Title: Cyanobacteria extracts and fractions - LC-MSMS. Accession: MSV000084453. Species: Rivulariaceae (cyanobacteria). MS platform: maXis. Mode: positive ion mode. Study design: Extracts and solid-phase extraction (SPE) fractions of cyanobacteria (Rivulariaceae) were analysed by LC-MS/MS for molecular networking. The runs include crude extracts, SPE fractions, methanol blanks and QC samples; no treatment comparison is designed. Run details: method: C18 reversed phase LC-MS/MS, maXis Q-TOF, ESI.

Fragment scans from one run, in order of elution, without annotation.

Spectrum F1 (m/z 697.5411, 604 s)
• 307.251 — 8
• 355.062 — 10
• 359.022 — 6
• 637.418 — 5
• 693.564 — 5
• 694.569 — 47
• 695.559 — 14
• 697.542 — 999

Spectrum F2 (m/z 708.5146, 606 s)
• 439.197 — 128
• 440.202 — 33
• 495.264 — 828
• 496.266 — 256
• 497.271 — 52
• 551.328 — 999
• 552.329 — 363
• 553.338 — 56
• 607.390 — 879
• 608.395 — 427
• 609.397 — 81
• 663.454 — 688
• 664.457 — 365
• 665.460 — 79
• 705.567 — 228
• 706.570 — 118
• 708.513 — 21

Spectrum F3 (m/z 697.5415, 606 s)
• 164.895 — 12
• 203.086 — 12
• 281.034 — 16
• 284.998 — 17
• 299.063 — 18
• 300.278 — 12
• 307.250 — 30
• 355.069 — 15
• 359.009 — 14
• 429.067 — 12
• 559.123 — 12
• 614.526 — 20
• 615.532 — 13
• 633.153 — 12
• 693.579 — 12
• 694.474 — 17
• 694.568 — 203
• 695.173 — 18
• 695.464 — 12
• 695.569 — 58
• 697.544 — 999

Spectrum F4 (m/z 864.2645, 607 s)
• 223.046 — 138
• 225.025 — 66
• 237.062 — 604
• 238.063 — 122
• 239.074 — 72
• 281.038 — 119
• 284.996 — 165
• 299.049 — 351
• 300.050 — 84
• 341.008 — 108
• 355.061 — 999
• 356.061 — 333
• 357.059 — 203
• 359.020 — 316
• 360.020 — 101
• 371.092 — 352
• 372.094 — 116
• 373.084 — 73
• 415.030 — 63
• 429.083 — 255
• 430.083 — 100
• 445.115 — 113

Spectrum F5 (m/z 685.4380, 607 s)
• 683.525 — 7
• 685.437 — 999

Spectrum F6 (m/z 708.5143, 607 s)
• 383.130 — 25
• 439.199 — 177
• 440.201 — 35
• 495.262 — 775
• 496.268 — 267
• 497.271 — 58
• 551.327 — 999
• 552.332 — 360
• 553.334 — 85
• 607.391 — 916
• 608.396 — 357
• 609.404 — 76
• 663.455 — 656
• 664.458 — 336
• 665.463 — 84
• 705.565 — 122
• 706.569 — 71
• 708.508 — 22

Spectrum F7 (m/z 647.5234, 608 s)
• 269.233 — 10
• 302.295 — 8
• 341.246 — 7
• 365.236 — 14
• 366.247 — 5
• 644.439 — 8
• 644.526 — 24
• 645.518 — 9
• 647.522 — 999

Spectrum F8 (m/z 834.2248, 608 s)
• 223.045 — 298
• 224.046 — 66
• 225.025 — 101
• 266.985 — 70
• 281.038 — 137
• 284.996 — 171
• 297.070 — 110
• 299.049 — 433
• 300.050 — 143
• 301.046 — 58
• 341.010 — 76
• 355.060 — 999
• 356.061 — 344
• 357.059 — 200
• 359.019 — 210
• 360.021 — 65
• 371.092 — 400
• 372.093 — 140
• 373.086 — 64
• 429.083 — 176
• 430.083 — 85
• 445.115 — 82

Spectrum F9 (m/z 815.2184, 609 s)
• 149.020 — 171
• 167.033 — 177
• 221.066 — 166
• 225.025 — 148
• 239.078 — 423
• 240.079 — 84
• 266.983 — 77
• 281.037 — 195
• 284.996 — 224
• 299.050 — 604
• 300.050 — 183
• 301.047 — 86
• 341.007 — 94
• 344.966 — 73
• 355.060 — 999
• 356.061 — 373
• 357.058 — 189
• 359.019 — 250
• 360.020 — 75
• 415.030 — 161
• 416.031 — 68
• 429.082 — 90

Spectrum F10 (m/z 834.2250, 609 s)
• 223.046 — 295
• 224.048 — 67
• 225.027 — 134
• 281.038 — 143
• 284.996 — 181
• 297.069 — 115
• 299.049 — 398
• 300.049 — 134
• 301.046 — 68
• 341.007 — 78
• 355.061 — 999
• 356.061 — 293
• 357.059 — 145
• 359.019 — 257
• 360.021 — 72
• 371.094 — 312
• 372.096 — 120
• 373.088 — 74
• 429.084 — 174
• 430.084 — 58
• 563.464 — 67
• 831.631 — 58

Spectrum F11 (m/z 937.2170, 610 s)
• 299.042 — 38
• 373.064 — 423
• 374.065 — 102
• 375.063 — 81
• 447.087 — 236
• 448.085 — 64
• 449.085 — 43
• 467.099 — 107
• 468.097 — 58
• 469.098 — 33
• 541.119 — 464
• 542.121 — 234
• 543.118 — 133
• 544.118 — 47
• 615.141 — 74
• 616.138 — 32
• 869.228 — 999
• 870.229 — 845
• 871.227 — 686
• 872.225 — 307
• 873.227 — 114
• 874.229 — 45

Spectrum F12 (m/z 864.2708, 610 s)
• 223.046 — 139
• 225.025 — 69
• 237.062 — 616
• 238.063 — 128
• 239.073 — 71
• 281.037 — 122
• 284.996 — 157
• 299.049 — 331
• 300.050 — 92
• 341.008 — 100
• 355.061 — 999
• 356.061 — 340
• 357.059 — 188
• 359.019 — 313
• 360.020 — 101
• 371.093 — 292
• 372.094 — 109
• 373.085 — 60
• 415.031 — 63
• 429.083 — 238
• 430.084 — 100
• 445.114 — 106

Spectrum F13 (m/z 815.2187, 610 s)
• 147.041 — 85
• 149.019 — 175
• 167.032 — 159
• 221.066 — 190
• 225.025 — 161
• 239.078 — 382
• 240.080 — 96
• 281.037 — 185
• 284.997 — 203
• 299.049 — 589
• 300.049 — 144
• 301.049 — 73
• 341.009 — 73
• 355.061 — 999
• 356.061 — 311
• 357.058 — 186
• 359.020 — 225
• 360.020 — 109
• 415.029 — 147
• 429.085 — 68
• 811.468 — 149
• 812.471 — 121

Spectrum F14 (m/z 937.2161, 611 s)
• 373.064 — 481
• 374.065 — 112
• 375.062 — 80
• 447.086 — 191
• 448.089 — 66
• 449.083 — 42
• 467.096 — 115
• 468.100 — 64
• 469.094 — 32
• 541.120 — 467
• 542.119 — 214
• 543.117 — 172
• 544.121 — 35
• 615.139 — 83
• 616.138 — 40
• 617.136 — 40
• 869.227 — 999
• 870.228 — 838
• 871.226 — 661
• 872.226 — 288
• 873.224 — 125
• 874.226 — 38

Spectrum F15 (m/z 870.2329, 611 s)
• 223.046 — 203
• 225.027 — 146
• 237.063 — 833
• 238.063 — 341
• 239.062 — 372
• 284.996 — 312
• 286.994 — 169
• 299.050 — 351
• 300.048 — 239
• 301.047 — 273
• 355.062 — 942
• 356.062 — 745
• 357.059 — 999
• 358.058 — 354
• 359.019 — 284
• 360.018 — 219
• 361.019 — 375
• 371.092 — 217
• 372.094 — 165
• 373.088 — 266
• 431.082 — 271
• 870.224 — 346

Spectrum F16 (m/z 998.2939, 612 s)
• 223.045 — 143
• 281.037 — 101
• 284.996 — 112
• 297.070 — 95
• 299.049 — 313
• 300.050 — 82
• 341.007 — 108
• 355.060 — 999
• 356.061 — 338
• 357.058 — 174
• 359.019 — 320
• 360.019 — 98
• 361.017 — 60
• 371.092 — 503
• 372.093 — 176
• 373.088 — 105
• 429.082 — 387
• 430.082 — 137
• 431.080 — 88
• 445.114 — 193
• 446.115 — 79
• 503.103 — 61

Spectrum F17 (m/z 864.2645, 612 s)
• 223.045 — 144
• 237.063 — 651
• 238.064 — 172
• 281.038 — 108
• 284.996 — 152
• 297.069 — 83
• 299.049 — 412
• 300.050 — 88
• 309.269 — 84
• 341.007 — 82
• 355.059 — 999
• 356.061 — 331
• 357.057 — 240
• 359.018 — 315
• 360.016 — 100
• 371.093 — 349
• 372.091 — 112
• 373.078 — 83
• 429.082 — 272
• 430.082 — 100
• 431.083 — 77
• 445.115 — 92

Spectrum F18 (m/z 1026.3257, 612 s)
• 239.078 — 119
• 281.037 — 102
• 299.049 — 189
• 355.061 — 255
• 356.060 — 118
• 357.060 — 95
• 359.020 — 165
• 429.081 — 198
• 433.069 — 126
• 467.096 — 251
• 507.091 — 222
• 508.094 — 115
• 541.119 — 999
• 542.119 — 496
• 543.119 — 318
• 581.112 — 116
• 615.139 — 269
• 616.139 — 128
• 617.143 — 94
• 1022.225 — 338
• 1023.224 — 825
• 1024.225 — 627

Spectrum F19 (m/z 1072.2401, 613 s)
• 433.069 — 125
• 467.096 — 253
• 468.097 — 93
• 469.096 — 66
• 507.090 — 399
• 508.092 — 188
• 509.090 — 95
• 541.118 — 999
• 542.119 — 497
• 543.117 — 352
• 544.115 — 86
• 581.110 — 173
• 582.109 — 75
• 615.138 — 322
• 616.139 — 182
• 617.137 — 123
• 1003.250 — 801
• 1004.251 — 678
• 1005.250 — 619
• 1006.249 — 357
• 1007.254 — 182
• 1008.244 — 82

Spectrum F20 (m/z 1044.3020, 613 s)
• 147.039 — 169
• 149.019 — 293
• 221.067 — 267
• 223.045 — 131
• 225.024 — 167
• 239.077 — 467
• 281.037 — 235
• 284.996 — 128
• 299.049 — 494
• 300.047 — 169
• 355.060 — 999
• 356.061 — 379
• 357.058 — 260
• 359.018 — 404
• 371.091 — 360
• 372.092 — 120
• 373.089 — 132
• 415.029 — 184
• 429.082 — 527
• 430.082 — 198
• 503.107 — 132
• 683.006 — 158

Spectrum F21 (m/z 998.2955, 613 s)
• 223.045 — 156
• 281.037 — 110
• 284.996 — 137
• 297.070 — 79
• 299.049 — 301
• 300.050 — 86
• 341.007 — 108
• 355.060 — 999
• 356.061 — 343
• 357.058 — 195
• 359.019 — 334
• 360.020 — 118
• 361.018 — 69
• 371.092 — 497
• 372.093 — 174
• 373.087 — 103
• 429.082 — 374
• 430.083 — 153
• 431.081 — 90
• 445.114 — 174
• 446.115 — 82
• 503.103 — 72

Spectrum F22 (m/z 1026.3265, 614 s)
• 239.078 — 193
• 299.048 — 299
• 355.061 — 306
• 356.059 — 112
• 359.018 — 190
• 371.092 — 109
• 429.081 — 186
• 430.083 — 120
• 433.071 — 138
• 467.098 — 280
• 468.100 — 107
• 507.089 — 265
• 508.089 — 136
• 541.118 — 999
• 542.119 — 453
• 543.116 — 341
• 544.118 — 121
• 615.137 — 308
• 616.140 — 174
• 1022.222 — 176
• 1023.225 — 375
• 1024.222 — 271

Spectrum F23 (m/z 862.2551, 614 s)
• 149.020 — 72
• 167.031 — 77
• 223.045 — 185
• 237.063 — 522
• 281.038 — 111
• 284.997 — 156
• 297.069 — 88
• 299.048 — 474
• 300.057 — 81
• 355.060 — 999
• 356.063 — 345
• 357.057 — 179
• 359.022 — 412
• 360.018 — 98
• 371.092 — 544
• 372.092 — 144
• 373.076 — 117
• 415.027 — 187
• 416.035 — 95
• 429.084 — 369
• 431.083 — 107
• 862.254 — 95

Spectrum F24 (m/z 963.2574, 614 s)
• 149.019 — 232
• 167.032 — 225
• 221.065 — 273
• 225.025 — 337
• 239.078 — 550
• 281.038 — 344
• 284.996 — 131
• 299.049 — 999
• 300.049 — 229
• 301.048 — 134
• 341.007 — 187
• 355.060 — 769
• 356.061 — 223
• 357.059 — 146
• 359.019 — 637
• 360.019 — 201
• 361.017 — 133
• 415.030 — 325
• 416.031 — 132
• 429.083 — 459
• 430.083 — 206
• 503.105 — 167

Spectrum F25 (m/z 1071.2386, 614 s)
• 433.071 — 117
• 467.098 — 242
• 468.098 — 80
• 507.091 — 397
• 508.091 — 153
• 509.091 — 96
• 541.119 — 999
• 542.118 — 457
• 543.117 — 308
• 544.116 — 97
• 581.111 — 155
• 582.116 — 73
• 583.112 — 46
• 615.140 — 271
• 616.140 — 157
• 617.137 — 104
• 1003.250 — 777
• 1004.251 — 662
• 1005.250 — 643
• 1006.252 — 369
• 1007.250 — 145
• 1008.249 — 64

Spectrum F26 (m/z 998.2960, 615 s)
• 223.046 — 140
• 281.037 — 101
• 284.996 — 125
• 297.070 — 76
• 299.049 — 297
• 300.050 — 67
• 341.008 — 100
• 355.061 — 999
• 356.061 — 332
• 357.058 — 187
• 359.020 — 325
• 360.020 — 105
• 361.017 — 61
• 371.093 — 481
• 372.094 — 159
• 373.088 — 105
• 429.083 — 362
• 430.083 — 143
• 431.081 — 79
• 445.115 — 167
• 446.115 — 68
• 503.104 — 55

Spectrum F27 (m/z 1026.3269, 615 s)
• 221.067 — 120
• 239.078 — 208
• 281.038 — 129
• 299.049 — 283
• 355.061 — 330
• 356.062 — 144
• 357.059 — 107
• 359.021 — 192
• 429.082 — 208
• 430.083 — 108
• 433.069 — 124
• 467.098 — 233
• 468.098 — 110
• 507.090 — 240
• 541.119 — 999
• 542.119 — 450
• 543.118 — 307
• 615.138 — 279
• 616.141 — 134
• 617.138 — 114
• 1023.227 — 219
• 1024.223 — 162

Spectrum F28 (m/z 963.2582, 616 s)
• 149.020 — 268
• 167.032 — 262
• 221.066 — 306
• 225.025 — 349
• 239.078 — 557
• 281.037 — 394
• 284.996 — 135
• 299.049 — 999
• 300.050 — 270
• 301.049 — 122
• 341.007 — 187
• 355.060 — 774
• 356.063 — 244
• 357.058 — 152
• 359.019 — 659
• 360.019 — 243
• 415.030 — 309
• 416.030 — 132
• 429.082 — 486
• 430.083 — 207
• 431.081 — 131
• 503.104 — 234

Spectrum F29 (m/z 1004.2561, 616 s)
• 223.045 — 150
• 284.997 — 128
• 299.050 — 345
• 300.050 — 173
• 301.047 — 199
• 355.060 — 999
• 356.061 — 630
• 357.059 — 739
• 358.059 — 243
• 359.020 — 298
• 360.020 — 231
• 361.017 — 271
• 371.092 — 379
• 372.093 — 295
• 373.090 — 337
• 374.090 — 121
• 429.082 — 283
• 430.082 — 235
• 431.081 — 340
• 445.116 — 114
• 447.113 — 144
• 1004.252 — 476

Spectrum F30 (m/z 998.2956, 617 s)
• 223.045 — 158
• 281.037 — 103
• 284.996 — 132
• 297.070 — 77
• 299.049 — 322
• 300.050 — 81
• 341.007 — 115
• 355.061 — 999
• 356.061 — 332
• 357.059 — 196
• 359.020 — 332
• 360.019 — 106
• 361.018 — 65
• 371.093 — 494
• 372.093 — 153
• 373.089 — 100
• 429.083 — 356
• 430.083 — 150
• 431.081 — 84
• 445.114 — 167
• 446.116 — 73
• 503.104 — 69

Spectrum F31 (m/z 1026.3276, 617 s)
• 225.025 — 87
• 239.078 — 165
• 299.049 — 287
• 355.061 — 278
• 356.060 — 100
• 359.019 — 190
• 415.032 — 112
• 429.082 — 146
• 467.097 — 224
• 468.099 — 102
• 507.092 — 217
• 541.119 — 999
• 542.119 — 446
• 543.119 — 232
• 544.116 — 107
• 581.109 — 97
• 615.139 — 236
• 616.140 — 145
• 617.140 — 109
• 1022.230 — 120
• 1023.226 — 239
• 1024.223 — 188

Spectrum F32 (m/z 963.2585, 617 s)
• 149.020 — 250
• 167.032 — 261
• 221.066 — 265
• 225.026 — 340
• 239.078 — 623
• 240.079 — 139
• 281.038 — 358
• 284.996 — 148
• 299.049 — 999
• 300.050 — 241
• 301.048 — 147
• 341.008 — 247
• 355.060 — 817
• 356.061 — 249
• 357.059 — 158
• 359.019 — 657
• 360.020 — 196
• 361.017 — 147
• 415.029 — 281
• 429.083 — 505
• 430.084 — 227
• 503.104 — 186

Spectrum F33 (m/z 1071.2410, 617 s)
• 433.069 — 140
• 467.097 — 202
• 468.098 — 88
• 507.091 — 370
• 508.092 — 157
• 509.087 — 99
• 541.118 — 999
• 542.119 — 507
• 543.117 — 321
• 544.117 — 96
• 581.111 — 158
• 582.109 — 71
• 583.113 — 52
• 615.140 — 285
• 616.143 — 175
• 617.137 — 115
• 1003.251 — 771
• 1004.252 — 676
• 1005.250 — 626
• 1006.253 — 356
• 1007.253 — 170
• 1008.244 — 69

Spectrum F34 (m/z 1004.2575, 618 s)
• 223.046 — 208
• 284.996 — 168
• 299.050 — 350
• 300.050 — 207
• 301.048 — 214
• 355.060 — 999
• 356.062 — 699
• 357.059 — 828
• 358.058 — 254
• 359.019 — 348
• 360.019 — 249
• 361.017 — 302
• 371.092 — 494
• 372.094 — 313
• 373.090 — 378
• 374.088 — 156
• 429.082 — 295
• 430.082 — 296
• 431.081 — 365
• 432.079 — 149
• 447.114 — 147
• 1004.251 — 530

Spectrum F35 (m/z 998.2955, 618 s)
• 223.046 — 160
• 281.037 — 92
• 284.997 — 131
• 297.070 — 73
• 299.050 — 304
• 300.049 — 88
• 341.008 — 115
• 355.061 — 999
• 356.061 — 321
• 357.059 — 179
• 359.020 — 336
• 360.020 — 116
• 361.017 — 63
• 371.092 — 452
• 372.094 — 149
• 373.087 — 89
• 415.031 — 63
• 429.082 — 342
• 430.083 — 147
• 431.080 — 79
• 445.115 — 156
• 446.116 — 64

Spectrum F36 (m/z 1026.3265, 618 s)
• 239.075 — 68
• 299.050 — 135
• 355.059 — 140
• 356.062 — 75
• 359.021 — 82
• 429.079 — 89
• 433.070 — 84
• 467.097 — 184
• 468.100 — 88
• 507.087 — 195
• 508.094 — 69
• 541.117 — 759
• 542.118 — 377
• 543.117 — 264
• 544.123 — 77
• 581.112 — 91
• 615.140 — 213
• 616.141 — 116
• 617.138 — 95
• 1022.224 — 366
• 1023.225 — 999
• 1024.225 — 694

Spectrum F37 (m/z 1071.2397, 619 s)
• 433.067 — 102
• 434.073 — 55
• 467.100 — 250
• 468.099 — 110
• 507.090 — 391
• 508.091 — 174
• 509.090 — 90
• 541.118 — 999
• 542.121 — 455
• 543.114 — 254
• 544.117 — 84
• 581.108 — 121
• 582.113 — 66
• 615.137 — 275
• 616.140 — 128
• 617.138 — 119
• 1003.253 — 766
• 1004.253 — 713
• 1005.251 — 588
• 1006.251 — 323
• 1007.250 — 149
• 1008.242 — 69

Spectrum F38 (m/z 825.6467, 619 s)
• 281.236 — 5
• 309.268 — 24
• 310.274 — 18
• 355.063 — 14
• 823.706 — 5
• 825.647 — 999

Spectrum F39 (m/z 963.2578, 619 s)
• 147.040 — 115
• 149.020 — 283
• 167.033 — 254
• 221.068 — 203
• 225.027 — 324
• 239.078 — 676
• 281.038 — 369
• 284.996 — 141
• 295.091 — 130
• 299.049 — 999
• 300.051 — 160
• 341.006 — 265
• 355.060 — 655
• 356.060 — 284
• 357.059 — 115
• 359.018 — 675
• 360.019 — 224
• 361.019 — 107
• 415.029 — 218
• 416.032 — 181
• 429.082 — 555
• 430.078 — 185

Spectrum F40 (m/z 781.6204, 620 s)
• 309.269 — 7
• 310.268 — 8
• 311.269 — 6
• 331.256 — 9
• 778.684 — 8
• 781.620 — 999

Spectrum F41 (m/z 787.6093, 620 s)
• 309.267 — 55
• 310.273 — 12
• 325.226 — 7
• 353.257 — 5
• 355.064 — 7
• 359.016 — 6
• 563.462 — 42
• 564.467 — 12
• 660.623 — 6
• 783.629 — 54
• 784.187 — 10
• 784.630 — 55
• 785.197 — 10
• 785.543 — 7
• 785.618 — 13
• 786.044 — 6
• 787.611 — 999

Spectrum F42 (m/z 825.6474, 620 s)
• 282.243 — 10
• 299.040 — 11
• 310.266 — 14
• 355.062 — 13
• 757.540 — 15
• 758.536 — 18
• 762.553 — 9
• 821.659 — 8
• 822.664 — 19
• 823.592 — 12
• 823.696 — 24
• 825.646 — 999

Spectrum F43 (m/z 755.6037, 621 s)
• 283.244 — 10
• 285.254 — 6
• 613.598 — 6
• 751.610 — 33
• 752.610 — 269
• 753.478 — 12
• 753.527 — 8
• 753.617 — 110
• 755.603 — 999

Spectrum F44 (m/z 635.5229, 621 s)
• 225.023 — 7
• 359.052 — 6
• 395.184 — 6
• 568.436 — 6
• 632.429 — 11
• 632.531 — 16
• 633.150 — 62
• 633.454 — 19
• 633.523 — 13
• 635.523 — 999

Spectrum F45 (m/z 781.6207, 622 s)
• 309.267 — 7
• 310.271 — 11
• 781.621 — 999

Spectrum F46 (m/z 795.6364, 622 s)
• 142.910 — 13
• 283.248 — 10
• 309.268 — 11
• 310.269 — 16
• 355.067 — 6
• 663.438 — 5
• 728.464 — 8
• 731.517 — 10
• 732.546 — 7
• 733.538 — 6
• 792.687 — 5
• 793.539 — 7
• 793.603 — 8
• 795.636 — 999

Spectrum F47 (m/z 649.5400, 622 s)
• 109.071 — 6
• 167.973 — 7
• 223.044 — 16
• 299.054 — 8
• 646.454 — 9
• 646.527 — 6
• 647.441 — 26
• 647.521 — 39
• 649.539 — 999

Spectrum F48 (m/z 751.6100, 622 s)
• 283.249 — 16
• 284.250 — 7
• 309.265 — 6
• 629.582 — 5
• 749.448 — 6
• 749.596 — 21
• 751.609 — 999

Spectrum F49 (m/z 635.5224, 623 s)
• 299.050 — 18
• 383.253 — 13
• 395.178 — 16
• 632.423 — 18
• 632.527 — 29
• 633.152 — 158
• 633.438 — 49
• 633.546 — 24
• 635.523 — 999

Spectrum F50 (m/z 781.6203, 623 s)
• 310.270 — 7
• 781.620 — 999

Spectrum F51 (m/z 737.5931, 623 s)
• 142.911 — 7
• 310.269 — 7
• 331.251 — 10
• 734.601 — 6
• 737.594 — 999

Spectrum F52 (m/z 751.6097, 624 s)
• 749.587 — 13
• 751.611 — 999

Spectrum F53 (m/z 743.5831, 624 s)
• 309.266 — 31
• 310.270 — 10
• 661.633 — 8
• 739.600 — 15
• 740.607 — 43
• 741.608 — 9
• 743.583 — 999

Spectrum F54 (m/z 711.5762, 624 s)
• 495.264 — 6
• 551.329 — 13
• 552.332 — 7
• 607.391 — 14
• 608.399 — 6
• 644.435 — 6
• 663.462 — 11
• 664.456 — 5
• 707.583 — 15
• 708.170 — 22
• 708.585 — 125
• 709.175 — 27
• 709.589 — 34
• 711.577 — 999

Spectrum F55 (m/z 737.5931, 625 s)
• 142.912 — 6
• 737.594 — 999

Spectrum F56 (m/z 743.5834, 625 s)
• 299.049 — 5
• 309.267 — 53
• 310.273 — 6
• 739.601 — 31
• 740.605 — 69
• 741.600 — 13
• 743.584 — 999

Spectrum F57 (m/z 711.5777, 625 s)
• 495.261 — 12
• 496.276 — 5
• 551.328 — 17
• 552.328 — 5
• 607.392 — 11
• 608.396 — 5
• 644.432 — 8
• 663.454 — 7
• 707.580 — 12
• 708.180 — 12
• 708.585 — 188
• 709.171 — 19
• 709.590 — 62
• 711.578 — 999

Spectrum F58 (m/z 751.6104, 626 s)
• 310.271 — 6
• 749.586 — 5
• 751.610 — 999

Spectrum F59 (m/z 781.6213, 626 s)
• 223.045 — 14
• 225.038 — 16
• 355.068 — 12
• 357.059 — 11
• 430.089 — 12
• 644.428 — 20
• 656.609 — 10
• 660.620 — 12
• 711.607 — 13
• 712.575 — 11
• 777.628 — 21
• 778.627 — 68
• 779.040 — 11
• 779.625 — 23
• 779.698 — 10
• 781.621 — 999

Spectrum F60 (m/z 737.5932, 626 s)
• 737.594 — 999
